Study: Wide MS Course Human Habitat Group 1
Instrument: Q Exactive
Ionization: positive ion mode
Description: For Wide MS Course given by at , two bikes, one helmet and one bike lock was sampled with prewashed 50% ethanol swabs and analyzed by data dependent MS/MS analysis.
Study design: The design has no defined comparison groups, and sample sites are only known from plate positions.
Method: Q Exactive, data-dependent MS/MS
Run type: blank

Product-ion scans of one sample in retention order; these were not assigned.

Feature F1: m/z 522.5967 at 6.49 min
strong (>30%): 522.596
medium (5-30%): 495.843
weak (<5%): 83.087 85.102 89.061 135.117 439.848

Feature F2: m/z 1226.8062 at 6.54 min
strong (>30%): 259.169
medium (5-30%): 203.106 219.174 260.172
weak (<5%): 259.143

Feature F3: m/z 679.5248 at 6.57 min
strong (>30%): 279.134 335.196 353.206 391.259 465.331 495.265 521.392 679.531
medium (5-30%): 392.268 409.271

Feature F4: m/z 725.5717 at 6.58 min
strong (>30%): 169.052 218.157 244.133 246.149 290.138 318.138 336.144 337.154 392.206
medium (5-30%): 294.137

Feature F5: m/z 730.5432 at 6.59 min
strong (>30%): 193.086 195.101 221.081 239.091 257.102
medium (5-30%): 222.085 240.099 258.109 281.107 369.228

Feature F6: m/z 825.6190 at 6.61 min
strong (>30%): 288.159 334.164 352.175
medium (5-30%): 242.157 260.164 270.148 306.169 316.154 335.167 353.178

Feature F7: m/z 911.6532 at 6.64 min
strong (>30%): 314.174 378.191
medium (5-30%): 296.167 332.191 342.175 360.186 379.198 396.207 420.207 438.218

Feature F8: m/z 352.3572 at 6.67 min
strong (>30%): 352.357
medium (5-30%): 86.098 312.330
weak (<5%): 81.071 87.093 97.918 109.103 117.007 284.298 313.335

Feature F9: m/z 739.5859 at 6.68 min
strong (>30%): 308.149
medium (5-30%): 153.056 207.141 234.148 244.137 262.144 280.155 290.138 309.152
weak (<5%): 216.141

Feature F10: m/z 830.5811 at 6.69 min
strong (>30%): 830.573
medium (5-30%): 112.088 242.156 243.140 263.905 288.164 598.414 658.438 770.566 771.578

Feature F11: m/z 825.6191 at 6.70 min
strong (>30%): 288.159 334.164 352.175
medium (5-30%): 242.154 260.164 270.148 306.169 316.153 335.168 353.178

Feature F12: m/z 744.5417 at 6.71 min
strong (>30%): 744.536
medium (5-30%): 216.141 244.136 251.094 253.110 269.105 308.152 572.395 632.419 684.530

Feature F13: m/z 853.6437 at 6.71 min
strong (>30%): 85.076
medium (5-30%): 131.083 334.171 335.172 352.176 390.161
weak (<5%): 300.163 353.184 408.166 466.785

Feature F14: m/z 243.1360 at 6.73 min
strong (>30%): 161.082 202.109 220.119 226.180
medium (5-30%): 110.073 120.057 136.088 179.093 203.116 243.136

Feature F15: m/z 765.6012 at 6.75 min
strong (>30%): 308.149
medium (5-30%): 85.077 87.093 244.137 262.148 290.138 309.158 326.159
weak (<5%): 216.141 308.117

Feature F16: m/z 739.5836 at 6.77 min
strong (>30%): 308.149
medium (5-30%): 216.138 234.148 244.133 262.143 272.128 280.154 290.138 309.152 326.159

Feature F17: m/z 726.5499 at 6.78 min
strong (>30%): 119.086 210.076 228.090 250.143 294.132 312.144 382.221 424.268 666.529 667.535

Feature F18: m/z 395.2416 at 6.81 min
strong (>30%): 349.235 395.241
medium (5-30%): 303.232 350.242
weak (<5%): 92.940 110.072

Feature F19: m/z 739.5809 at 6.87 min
strong (>30%): 308.149
medium (5-30%): 103.088 216.142 234.151 244.137 262.147 280.158 290.143 309.157 575.439

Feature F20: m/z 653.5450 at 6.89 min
strong (>30%): 192.138 264.123 282.133
medium (5-30%): 150.091 163.111 190.123 218.117 236.128 265.126 283.136

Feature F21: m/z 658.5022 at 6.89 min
strong (>30%): 658.501
medium (5-30%): 225.075 227.092 434.251 546.375 547.377
weak (<5%): 87.045 175.135 226.081 416.245

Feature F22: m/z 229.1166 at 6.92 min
strong (>30%): 147.068 187.098 188.108
medium (5-30%): 106.040 147.080 148.088 149.084 165.010 188.094 189.115

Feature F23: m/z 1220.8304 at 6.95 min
strong (>30%): 163.112 219.174 563.226 619.289 675.363 729.290 731.413
medium (5-30%): 107.051 259.173 564.236

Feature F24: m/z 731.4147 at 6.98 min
strong (>30%): 163.112 731.413
medium (5-30%): 107.050 149.060 164.115 205.124

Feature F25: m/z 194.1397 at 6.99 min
strong (>30%): 85.077 110.071 111.092 112.087 135.044 136.087 151.098 153.113 177.113 194.142

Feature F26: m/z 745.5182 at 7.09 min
strong (>30%): 745.522
medium (5-30%): 235.135 309.138 397.015
weak (<5%): 85.077 91.928 255.771 411.240 633.404

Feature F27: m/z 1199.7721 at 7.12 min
strong (>30%): 219.174 1199.774
medium (5-30%): 220.182

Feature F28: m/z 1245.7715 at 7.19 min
strong (>30%): 219.174 301.182 369.203 427.245 703.419 733.424 994.610 995.611
medium (5-30%): 704.431 937.592

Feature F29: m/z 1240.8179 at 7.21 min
strong (>30%): 259.169
medium (5-30%): 203.107 219.178 259.143 260.173

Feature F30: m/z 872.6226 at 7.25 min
strong (>30%): 872.623
medium (5-30%): 270.152 288.162 362.164 588.358 700.489 812.614 813.614
weak (<5%): 242.156 380.175

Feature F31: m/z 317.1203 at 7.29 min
strong (>30%): 317.120
medium (5-30%): 80.948 82.946 90.978
weak (<5%): 112.088 149.060 150.065 151.100 163.077 217.794

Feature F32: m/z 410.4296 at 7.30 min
strong (>30%): 107.968 284.299 343.221
medium (5-30%): 81.071 85.102 95.087 97.102 186.186 285.301 301.864

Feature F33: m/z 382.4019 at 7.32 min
strong (>30%): 158.154 338.347
medium (5-30%): 81.071 83.087 85.103 97.103 214.255 315.193 336.899 343.229

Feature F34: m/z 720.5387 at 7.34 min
strong (>30%): 278.142 608.427 720.540
medium (5-30%): 87.045 117.092 175.134 324.147 436.278 496.296 609.424

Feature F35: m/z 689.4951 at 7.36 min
strong (>30%): 689.495
medium (5-30%): 465.245 577.370 578.373
weak (<5%): 117.092 350.887 353.126 357.310 558.769 579.391

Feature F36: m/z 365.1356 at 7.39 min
strong (>30%): 365.135
weak (<5%): 90.889 90.978 110.072 144.834 162.999 184.892 250.000 342.022

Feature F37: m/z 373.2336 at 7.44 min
strong (>30%): 90.977 327.226
medium (5-30%): 327.191 328.235 373.235

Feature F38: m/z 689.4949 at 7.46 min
strong (>30%): 689.496
medium (5-30%): 465.252 577.371 578.384 579.388
weak (<5%): 90.978 115.077 117.092 353.129 467.268

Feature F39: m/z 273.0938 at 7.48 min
strong (>30%): 273.094
medium (5-30%): 150.104 165.010
weak (<5%): 110.072 111.081 146.999 174.011 175.099 176.009 203.144

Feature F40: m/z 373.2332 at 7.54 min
strong (>30%): 90.977 327.226
medium (5-30%): 327.192 328.230 373.237
weak (<5%): 329.244

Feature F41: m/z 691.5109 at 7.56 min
strong (>30%): 691.511
medium (5-30%): 467.269 579.386 580.402
weak (<5%): 90.978 115.076 117.092 158.967 216.926 226.953

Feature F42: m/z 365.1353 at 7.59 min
strong (>30%): 365.135
weak (<5%): 104.940 112.089 148.088 217.090

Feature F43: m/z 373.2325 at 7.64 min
strong (>30%): 90.977 327.226
medium (5-30%): 327.193 328.231 373.236

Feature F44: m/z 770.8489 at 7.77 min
strong (>30%): 90.977 158.964 226.951
medium (5-30%): 294.938 362.926 430.913

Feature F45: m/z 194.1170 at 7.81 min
strong (>30%): 113.964 125.964 135.044 149.961 172.977 194.120
medium (5-30%): 126.972 131.951 131.974 155.974

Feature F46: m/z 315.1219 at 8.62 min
strong (>30%): 149.062
medium (5-30%): 105.035 150.065

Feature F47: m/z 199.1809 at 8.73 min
strong (>30%): 128.951 140.047 146.961 158.961 199.180
medium (5-30%): 100.077 135.945 153.956 155.975 194.943
